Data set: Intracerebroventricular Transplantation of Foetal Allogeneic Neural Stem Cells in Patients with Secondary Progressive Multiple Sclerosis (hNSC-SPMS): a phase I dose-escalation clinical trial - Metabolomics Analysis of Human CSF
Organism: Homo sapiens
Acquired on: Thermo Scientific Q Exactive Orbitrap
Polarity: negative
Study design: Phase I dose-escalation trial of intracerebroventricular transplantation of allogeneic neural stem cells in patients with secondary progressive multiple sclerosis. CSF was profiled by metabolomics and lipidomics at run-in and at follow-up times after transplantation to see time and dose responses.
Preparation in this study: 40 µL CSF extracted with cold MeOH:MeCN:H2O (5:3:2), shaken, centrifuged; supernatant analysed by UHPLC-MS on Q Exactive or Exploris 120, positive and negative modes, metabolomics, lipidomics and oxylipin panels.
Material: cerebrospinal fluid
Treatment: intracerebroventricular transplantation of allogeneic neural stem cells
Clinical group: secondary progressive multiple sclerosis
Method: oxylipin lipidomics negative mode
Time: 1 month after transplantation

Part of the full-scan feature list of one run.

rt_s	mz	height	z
47	199.513	8.5e4	-
47	465.752	8.3e4	-
47	398.695	8.3e4	-
47	581.670	7.5e4	-
47	438.657	7.3e4	-
47	177.836	6.6e4	-
47	640.694	6.3e4	-
47	366.057	6.1e4	-
47	412.853	5.8e4	-
47	161.054	5.6e4	-
47	588.727	5.3e4	-
47	529.703	5.0e4	-
47	308.099	2.8e5	-
47	173.842	1.9e5	-
47	524.777	9.0e4	-
47	355.855	9.0e4	-
47	527.705	8.7e4	-
47	646.686	7.8e4	-
47	178.833	7.3e4	-
47	224.819	7.0e4	-
47	585.664	6.7e4	-
47	446.833	5.4e4	-
47	110.898	4.2e4	-
47	431.776	4.1e4	-
48	250.954	3.3e5	-
48	468.815	2.0e5	-
48	175.839	1.9e5	-
48	526.774	1.8e5	-
48	584.733	1.4e5	-
48	528.771	1.1e5	-
48	467.750	1.0e5	-
48	170.847	9.4e4	-
48	583.667	7.5e4	-
48	226.816	7.3e4	-
48	582.735	6.9e4	-
48	118.926	6.6e4	-
48	352.783	5.8e4	-
48	513.739	4.9e4	-
48	457.778	4.7e4	-
48	168.849	4.3e4	-
48	204.825	4.0e4	-
48	351.861	3.1e5	-
48	147.937	2.1e5	-
48	166.835	1.9e5	-
48	315.859	1.8e5	-
48	466.818	1.5e5	-
48	523.711	1.4e5	-
48	337.867	1.2e5	-
48	455.781	1.0e5	-
48	453.784	9.5e4	-
48	149.934	7.8e4	-
48	359.849	7.6e4	-
48	373.817	7.4e4	-
48	340.712	6.6e4	-
48	313.889	6.3e4	-
48	700.650	6.2e4	-
48	469.746	5.8e4	-
48	156.915	4.3e4	-
48	332.913	3.7e4	-
48	168.857	3.4e4	-
48	353.858	2.7e5	-
48	317.856	1.2e5	-
48	395.825	1.2e5	-
48	339.713	4.8e4	-
48	390.872	4.5e4	-
48	375.840	3.9e4	-
48	330.801	3.8e4	-
49	277.912	1.5e5	-
49	182.906	1.1e5	-
49	168.831	1.1e5	-
49	470.812	8.3e4	-
49	375.814	7.2e4	-
49	338.715	6.3e4	-
49	350.786	5.0e4	-
49	233.923	4.0e4	-
49	197.970	3.5e4	-
49	352.898	1.1e5	-
49	146.045	6.0e4	-
49	191.928	5.6e4	-
49	361.845	4.8e4	-
49	318.885	4.0e4	-
49	272.843	2.6e4	-
49	177.844	3.0e5	-
49	237.915	1.8e5	-
49	275.957	1.3e5	-
49	171.006	1.3e5	-
49	397.822	1.2e5	-
49	319.879	1.0e5	-
49	339.863	8.1e4	-
49	184.903	7.5e4	-
49	292.827	7.3e4	-
49	294.824	6.4e4	-
49	221.842	5.7e4	-
49	234.869	5.6e4	-
49	107.906	5.5e4	-
49	216.855	4.8e4	-
49	217.865	4.6e4	-
49	411.817	4.5e4	-
49	236.866	4.4e4	-
49	241.793	3.8e4	-
